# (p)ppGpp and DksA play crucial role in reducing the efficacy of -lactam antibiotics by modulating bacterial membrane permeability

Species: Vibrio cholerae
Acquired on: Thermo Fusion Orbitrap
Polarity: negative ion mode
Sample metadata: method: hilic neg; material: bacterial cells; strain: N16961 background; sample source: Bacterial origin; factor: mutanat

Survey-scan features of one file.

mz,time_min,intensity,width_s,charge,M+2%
776.0091,7.52,2.6e4,16,-,-
749.0327,7.52,1.8e4,21,-,-
305.0899,7.55,5.6e4,25,-,-
897.5310,7.55,5.1e4,25,-,-
716.9974,7.55,4.9e4,11,-,-
787.9896,7.55,4.6e4,11,-,-
429.0235,7.55,4.5e4,25,-,-
869.9928,7.55,4.2e4,9,-,-
223.0616,7.55,3.7e4,25,-,-
828.9906,7.55,3.4e4,19,-,-
140.0088,7.55,2.2e4,14,-,-
305.0846,7.55,2.0e4,25,-,-
223.0557,7.55,2.0e4,12,-,-
222.9825,7.55,1.7e4,21,-,-
127.0192,7.55,1.6e4,26,-,-
113.9933,7.55,1.5e4,9,-,-
142.9959,7.58,5.9e4,49,-,-
582.9811,7.58,5.9e4,12,-,-
664.9839,7.58,5.9e4,16,-,-
606.9992,7.58,4.7e4,5,-,-
289.0498,7.58,3.3e4,5,-,-
500.9775,7.58,3.2e4,5,-,-
676.9646,7.58,3.1e4,26,-,-
141.0602,7.58,2.2e4,26,-,-
119.0168,7.61,6.0e4,7,-,-
368.9768,7.61,5.9e4,7,-,-
712.9637,7.61,3.8e4,5,-,-
630.9605,7.61,3.7e4,5,-,-
576.9520,7.61,3.2e4,7,-,-
320.9713,7.61,3.1e4,16,-,-
598.9553,7.61,2.9e4,7,-,-
386.9443,7.61,2.5e4,16,-,-
346.9740,7.61,2.4e4,5,-,-
125.0430,7.64,5.3e4,9,-,-
204.9707,7.64,3.4e4,11,-,-
286.9739,7.64,2.5e4,9,-,-
238.9682,7.64,1.6e4,30,-,-
352.9457,7.64,1.1e4,7,-,-
614.9290,7.64,1.0e4,11,-,-
248.9396,7.64,9.6e3,23,-,-
384.9510,7.67,1.9e4,18,-,-
222.9368,7.67,1.7e4,18,-,-
630.9032,7.67,9.9e3,18,-,-
450.9228,7.67,9.9e3,12,-,-
532.9256,7.67,9.2e3,11,-,-
299.0063,7.67,7.2e3,14,-,-
720.8931,7.67,6.1e3,14,-,-
500.9516,7.67,4.9e3,27,-,-
220.9447,7.70,3.2e4,23,-,-
302.9478,7.70,2.2e4,25,-,-
484.9197,7.70,1.2e4,19,-,-
332.0592,7.70,9.4e3,14,-,-
442.9094,7.70,7.4e3,30,-,-
146.9658,7.70,6.8e3,41,-,-
590.8846,7.70,6.7e3,32,-,-
654.9215,7.70,6.6e3,11,-,-
286.9166,7.70,6.3e3,21,-,-
404.9144,7.70,6.1e3,32,-,-
606.9160,7.70,6.1e3,12,-,-
345.9618,7.70,5.7e3,12,-,-
224.9339,7.70,5.3e3,27,-,-
134.0471,7.73,5.8e4,30,-,-
374.2451,7.73,4.7e4,236,1,-
132.9463,7.73,2.5e4,9,-,-
442.9355,7.73,1.8e4,44,-,-
566.9229,7.73,1.2e4,19,-,-
524.9128,7.73,7.4e3,21,-,-
548.8999,7.73,7.2e3,28,-,-
278.9034,7.73,6.9e3,28,-,-
672.8880,7.73,6.1e3,11,-,-
486.9173,7.73,5.2e3,14,-,-
157.9941,7.76,5.2e4,78,-,-
564.9309,7.76,1.3e4,19,-,-
646.9343,7.76,9.1e3,19,-,-
146.0457,7.76,8.9e3,83,-,-
356.1036,7.76,7.0e3,27,-,-
259.0226,7.76,6.4e3,71,-,-
196.9834,7.76,6.4e3,23,-,-
664.9008,7.76,6.2e3,25,-,-
688.8618,7.76,5.9e3,16,-,-
542.8806,7.76,4.7e3,11,-,-
360.9324,7.79,2.6e4,69,-,-
524.9387,7.79,1.8e4,28,-,-
320.9140,7.79,1.6e4,35,-,-
402.9170,7.79,1.4e4,28,-,-
582.8970,7.79,1.1e4,32,-,-
380.9350,7.79,8.4e3,28,-,-
662.9082,7.79,8.0e3,23,-,-
360.9065,7.79,7.6e3,28,-,-
622.8900,7.79,6.7e3,27,-,-
646.8769,7.79,6.4e3,27,-,-
558.8533,7.79,6.3e3,18,-,-
121.0293,7.82,5.6e4,19,-,-
376.9637,7.82,1.9e4,53,-,-
418.8909,7.82,1.4e4,46,-,-
78.9589,7.82,1.2e4,103,-,-
418.9484,7.82,1.1e4,19,-,-
540.9126,7.82,1.0e4,57,-,-
169.8746,7.82,7.8e3,128,-,-
302.8905,7.82,7.2e3,48,-,-
338.9425,7.82,6.5e3,23,-,-
158.1266,7.82,5.3e3,16,-,-
143.9783,7.82,5.3e3,46,-,-
296.9269,7.82,5.3e3,25,-,-
276.9499,7.82,5.2e3,62,-,-
403.5558,7.82,5.1e3,19,-,-
670.8957,7.82,4.9e3,11,-,-
516.9254,7.82,4.8e3,28,-,-
336.9453,7.85,1.6e4,48,-,-
500.8939,7.85,1.4e4,28,-,-
400.9249,7.85,1.2e4,39,-,-
482.9280,7.85,1.2e4,30,-,-
622.9157,7.85,9.9e3,34,-,-
540.8868,7.85,6.8e3,27,-,-
135.0311,7.85,6.3e3,21,-,-
502.8915,7.85,5.7e3,34,-,-
670.8378,7.85,5.5e3,14,-,-
178.0734,7.88,7.7e3,7,-,-
322.9112,7.88,6.4e3,41,-,-
696.8487,7.88,5.6e3,18,-,-
638.8639,7.88,5.6e3,35,-,-
476.8495,7.88,5.2e3,18,-,-
362.9306,7.88,4.7e3,50,-,-
238.9108,7.91,2.3e4,73,-,-
318.9218,7.91,1.7e4,64,-,-
118.9516,7.91,1.3e4,57,-,-
376.8805,7.91,9.9e3,48,-,-
240.9080,7.91,8.4e3,48,-,-
564.8738,7.91,7.4e3,35,-,-
384.8935,7.91,7.0e3,44,-,-
184.9856,7.91,6.8e3,57,-,-
680.8747,7.91,6.7e3,30,-,-
196.9001,7.91,6.2e3,71,-,-
622.8325,7.91,6.0e3,35,-,-
394.9043,7.91,5.4e3,55,-,-
163.0399,7.91,5.3e3,64,-,-
476.9326,7.91,4.8e3,35,-,-
111.0086,7.91,4.8e3,73,-,-
119.9468,7.94,1.1e4,58,-,-
154.0621,7.94,1.1e4,85,-,-
458.8837,7.94,8.7e3,32,-,-
387.2755,7.94,6.6e3,277,-,-
390.2946,7.94,6.6e3,170,-,-
426.0225,7.94,5.5e3,129,-,-
434.2663,7.96,5.9e4,202,-,-
417.3225,7.96,1.2e4,200,-,-
466.8967,7.96,7.7e3,28,-,-
312.9009,7.96,6.6e3,46,-,-
382.8863,7.96,5.6e3,18,-,-
96.9219,7.96,5.1e3,105,-,-
436.9198,7.96,4.9e3,19,-,-
134.8945,7.99,3.5e4,521,-,-
434.9223,7.99,1.0e4,43,-,-
556.8605,7.99,7.2e3,39,-,-
580.9051,7.99,7.1e3,41,-,-
574.8279,7.99,6.5e3,39,-,-
158.0821,7.99,6.2e3,30,-,-
516.8679,8.02,1.1e4,58,-,-
420.8884,8.02,8.1e3,44,-,-
498.9021,8.02,7.7e3,46,-,-
638.8898,8.02,7.2e3,53,-,-
214.8663,8.02,6.5e3,97,-,-
256.9344,8.02,5.1e3,32,-,-
412.8752,8.02,5.1e3,32,-,-
213.1860,8.02,4.8e3,74,-,-
294.8773,8.05,1.1e4,60,-,-
298.9318,8.05,8.7e3,44,-,-
556.8032,8.05,6.6e3,28,-,-
540.8295,8.05,5.8e3,30,-,-
410.8778,8.05,5.1e3,46,-,-
346.0560,8.05,5.1e3,104,-,-
132.9463,8.08,5.5e4,21,-,-
254.9422,8.08,1.4e4,50,-,-
598.8712,8.08,1.1e4,39,-,-
328.8748,8.08,7.7e3,108,-,-
638.8067,8.08,5.8e3,23,-,-
600.8684,8.08,5.7e3,28,-,-
115.0035,8.08,5.4e3,156,-,-
654.8377,8.08,5.1e3,41,-,-
592.7981,8.08,5.1e3,25,-,-
264.9607,8.08,5.0e3,11,-,-
590.8016,8.08,4.7e3,21,-,-
92.9278,8.11,3.9e4,175,-,-
180.8399,8.11,8.6e3,32,-,-
492.8235,8.11,6.3e3,64,-,-
98.9667,8.14,4.9e4,35,-,-
94.9249,8.14,2.7e4,170,-,-
473.2184,8.14,9.2e3,142,-,-
354.9167,8.14,7.6e3,50,-,-
535.0847,8.14,7.4e3,34,-,-
400.8675,8.14,7.0e3,128,-,-
396.9089,8.14,5.9e3,89,-,-
116.0715,8.17,1.9e4,606,-,-
216.8634,8.17,5.9e3,27,-,-
220.1469,8.17,5.7e3,23,-,-
394.8462,8.17,5.2e3,53,-,-
256.9393,8.20,6.1e3,50,-,-
129.0192,8.20,5.5e3,170,-,-
135.8946,8.20,4.9e3,35,-,-
267.1968,8.20,4.7e3,19,-,-
352.9192,8.23,1.6e4,76,-,-
474.8575,8.23,8.5e3,50,-,-
436.8625,8.23,7.0e3,67,-,-
326.1109,8.23,5.8e3,55,-,-
596.8793,8.23,5.2e3,43,-,-
96.9599,8.23,4.8e3,83,-,-
392.8545,8.26,8.5e3,104,-,-
518.8654,8.26,6.5e3,58,-,-
135.0310,8.26,5.8e3,21,-,-
214.9495,8.26,5.0e3,66,-,-
436.9198,8.26,4.7e3,9,-,-
159.1138,8.29,2.5e4,11,-,-
294.9605,8.29,1.8e4,438,-,-
132.8677,8.29,9.6e3,136,-,-
450.8963,8.29,9.5e3,43,-,-
494.8864,8.29,6.0e3,28,-,-
155.0713,8.29,5.6e3,108,-,-
580.8477,8.29,5.2e3,34,-,-
278.9293,8.32,4.5e4,275,-,-
434.8647,8.32,1.2e4,120,-,-
312.8435,8.32,8.3e3,76,-,-
474.9408,8.32,8.3e3,117,-,-
614.8454,8.32,7.4e3,71,-,-
494.8208,8.32,5.5e3,44,-,-
532.8995,8.32,4.7e3,34,-,-
458.9095,8.35,1.3e4,103,-,-
154.9281,8.35,8.3e3,117,-,-
330.8720,8.35,6.4e3,106,-,-
336.8880,8.38,1.9e4,99,-,-
416.8989,8.38,9.2e3,81,-,-
296.9527,8.38,5.7e3,66,-,-
548.7905,8.38,4.9e3,11,-,-
113.0606,8.38,4.8e3,119,-,-
474.8004,8.38,4.7e3,16,-,-
131.0824,8.41,2.1e4,16,-,-
180.8399,8.41,9.1e3,27,-,-
220.8873,8.41,7.4e3,104,-,-
372.8645,8.41,6.0e3,12,-,-
85.0293,8.41,5.4e3,223,-,-
135.9208,8.41,5.3e3,28,-,-
177.0920,8.41,5.1e3,74,-,-
147.0297,8.41,4.8e3,158,-,-
98.9667,8.44,5.5e4,25,-,-
338.8853,8.44,7.8e3,89,-,-
78.9187,8.44,6.3e3,53,-,-
426.8518,8.44,5.8e3,128,-,-
130.0508,8.44,5.5e3,119,-,-
215.0328,8.44,5.4e3,32,-,-
452.8939,8.44,5.1e3,51,-,-
125.9000,8.44,4.7e3,18,-,-
176.8433,8.47,1.7e4,232,-,-
435.2697,8.47,1.5e4,189,-,-
246.0499,8.47,9.5e3,16,-,-
213.0857,8.47,6.4e3,12,-,-
572.8346,8.47,5.8e3,85,-,-
412.8178,8.47,5.6e3,158,-,-
280.9085,8.47,5.4e3,69,-,-
112.0402,8.47,5.1e3,67,-,-
394.9297,8.47,5.0e3,62,-,-
159.9922,8.47,5.0e3,62,-,-
203.0569,8.50,3.3e4,14,-,-
143.0712,8.50,3.0e4,57,-,-
230.0759,8.50,1.4e4,14,-,-
245.0547,8.50,7.0e3,16,-,-
498.8446,8.50,5.6e3,115,-,-
227.9829,8.50,4.8e3,104,-,-
243.0754,8.53,4.8e4,12,1,7
133.0141,8.53,3.3e4,129,-,-
219.0309,8.53,2.5e4,12,-,-
205.0539,8.53,1.1e4,12,-,-
185.0907,8.53,1.0e4,12,-,-
313.1860,8.53,8.9e3,7,-,-
232.9755,8.53,8.2e3,115,-,-
146.0951,8.53,8.0e3,11,-,-
143.9154,8.53,6.1e3,115,-,-
229.0807,8.53,5.1e3,9,-,-
173.1182,8.53,4.7e3,124,-,-
165.0192,8.56,2.3e4,752,-,-
221.0279,8.56,7.9e3,12,-,-
191.0197,8.56,6.9e3,177,-,-
80.9166,8.56,6.2e3,103,-,-
144.0664,8.56,5.1e3,80,-,-
139.0512,8.56,4.8e3,27,-,-
231.0631,8.58,8.5e3,14,-,-
131.0825,8.61,3.1e4,11,-,-
178.8404,8.61,1.1e4,101,-,-
178.8429,8.64,1.5e4,170,-,-
255.1076,8.64,1.4e4,12,-,-
271.0817,8.64,1.1e4,16,-,-
338.9890,8.64,9.0e3,117,-,-
110.0358,8.64,8.6e3,198,-,-
247.0371,8.64,8.4e3,11,-,-
158.0821,8.64,4.9e3,27,-,-
194.9466,8.67,1.2e4,232,-,-
510.7949,8.67,7.0e3,83,-,-
230.8976,8.67,6.3e3,53,-,-
535.0848,8.67,5.8e3,25,-,-
157.1233,8.70,3.1e4,129,-,-
108.9018,8.70,3.0e4,43,-,-
236.9186,8.70,2.2e4,213,-,-
314.9058,8.70,8.2e3,66,-,-
314.8407,8.70,5.3e3,112,-,-
514.8760,8.73,6.7e3,101,-,-
141.0920,8.73,6.5e3,97,-,-
474.8001,8.76,6.2e3,28,-,-
406.9495,8.76,6.1e3,69,-,-
267.1968,8.76,5.3e3,69,-,-
98.9667,8.79,5.2e4,62,-,-
376.9063,8.79,2.3e4,585,-,-
256.8821,8.79,1.2e4,291,-,-
556.8866,8.82,7.8e3,163,-,-
630.8194,8.82,6.1e3,64,-,-
120.0565,8.82,5.2e3,71,-,-
121.0391,8.85,7.0e3,16,-,-
269.2488,8.88,6.7e3,124,-,-
388.8385,8.88,6.5e3,184,-,-
486.8156,8.88,5.3e3,30,-,-
328.8174,8.91,1.3e4,253,-,-
606.7755,8.91,5.5e3,62,-,-
143.9784,8.91,5.4e3,11,-,-
490.7741,8.91,5.3e3,309,-,-
334.8958,8.94,1.6e4,248,-,-
420.2507,8.94,8.3e3,126,-,-
318.8644,8.94,8.1e3,198,-,-
325.1845,8.97,2.1e4,324,-,-
532.8419,8.97,1.1e4,87,-,-
280.9274,8.97,7.2e3,133,-,-
307.1907,8.97,6.4e3,18,-,-
100.9854,8.97,5.1e3,27,-,-
125.8992,8.97,4.9e3,129,-,-
108.9018,9.00,3.6e4,18,-,-
212.8741,9.00,9.7e3,60,-,-
654.8638,9.00,6.0e3,142,-,-
290.8613,9.00,5.7e3,85,-,-
134.8647,9.00,5.5e3,119,-,-
466.7870,9.00,5.0e3,46,-,-
452.8365,9.03,8.8e3,335,-,-
490.8316,9.03,6.3e3,66,-,-
264.9136,9.03,5.6e3,145,-,-
88.0402,9.06,1.4e4,742,-,-
165.0407,9.06,8.8e3,154,-,-
232.8374,9.06,7.6e3,78,-,-
508.7975,9.06,7.0e3,76,-,-
638.8898,9.06,5.1e3,41,-,-
265.1481,9.06,4.9e3,103,-,-
246.8716,9.09,7.1e3,136,-,-
312.1723,9.09,6.9e3,153,-,-
132.0566,9.09,5.7e3,76,-,-
180.8400,9.12,1.1e4,32,-,-
254.8848,9.15,2.7e4,433,-,-
170.9021,9.15,8.0e3,280,-,-
108.0210,9.15,4.8e3,37,-,-
534.8394,9.18,5.7e3,215,-,-
352.2131,9.18,5.4e3,30,-,-
548.8735,9.18,5.3e3,50,-,-
127.0763,9.20,5.3e3,186,-,-
158.0821,9.20,5.2e3,142,-,-
233.1548,9.23,3.0e4,156,-,-
134.9436,9.23,2.7e4,9,-,-
378.8856,9.23,7.6e3,199,-,-
412.8829,9.23,7.3e3,96,-,-
135.0310,9.23,6.7e3,83,-,-
410.8202,9.23,5.7e3,152,-,-
130.9571,9.23,4.8e3,51,-,-
115.0399,9.29,3.5e4,42,-,-
380.8895,9.29,4.7e3,41,-,-
535.0848,9.32,5.9e3,27,-,-
648.7906,9.35,4.7e3,21,-,-
119.0249,9.38,6.3e3,227,-,-
426.7942,9.41,8.0e3,90,-,-
416.8414,9.44,7.8e3,176,-,-
312.8488,9.44,6.2e3,232,-,-
564.7642,9.47,5.6e3,14,-,-
344.8487,9.50,8.8e3,239,-,-
280.8876,9.50,4.9e3,46,-,-
339.2002,9.53,6.1e3,264,-,-
486.8157,9.53,5.2e3,25,-,-
99.0450,9.53,5.1e3,27,-,-
157.0869,9.56,3.3e4,122,-,-
326.1879,9.59,6.0e3,163,-,-
279.2331,9.59,5.5e3,73,-,-
476.8627,9.59,5.4e3,60,-,-
384.7839,9.59,5.0e3,156,-,-
574.8588,9.59,4.7e3,12,-,-
89.0242,9.65,5.4e4,126,-,-
225.1861,9.65,5.9e3,246,-,-
180.8399,9.68,8.5e3,12,-,-
572.7774,9.68,5.0e3,133,-,-
143.9784,9.68,4.8e3,46,-,-
420.7786,9.74,5.9e3,37,-,-
624.7462,9.74,5.2e3,41,-,-
608.7726,9.74,4.7e3,16,-,-
213.1860,9.77,5.3e3,85,-,-
230.8403,9.79,1.0e4,179,-,-
153.0304,9.79,5.0e3,128,-,-
224.7904,9.79,4.8e3,66,-,-
115.0399,9.82,3.2e4,9,-,-
404.8123,9.82,5.6e3,74,-,-
87.0198,9.82,4.7e3,122,-,-
205.1598,9.85,7.3e3,246,-,-
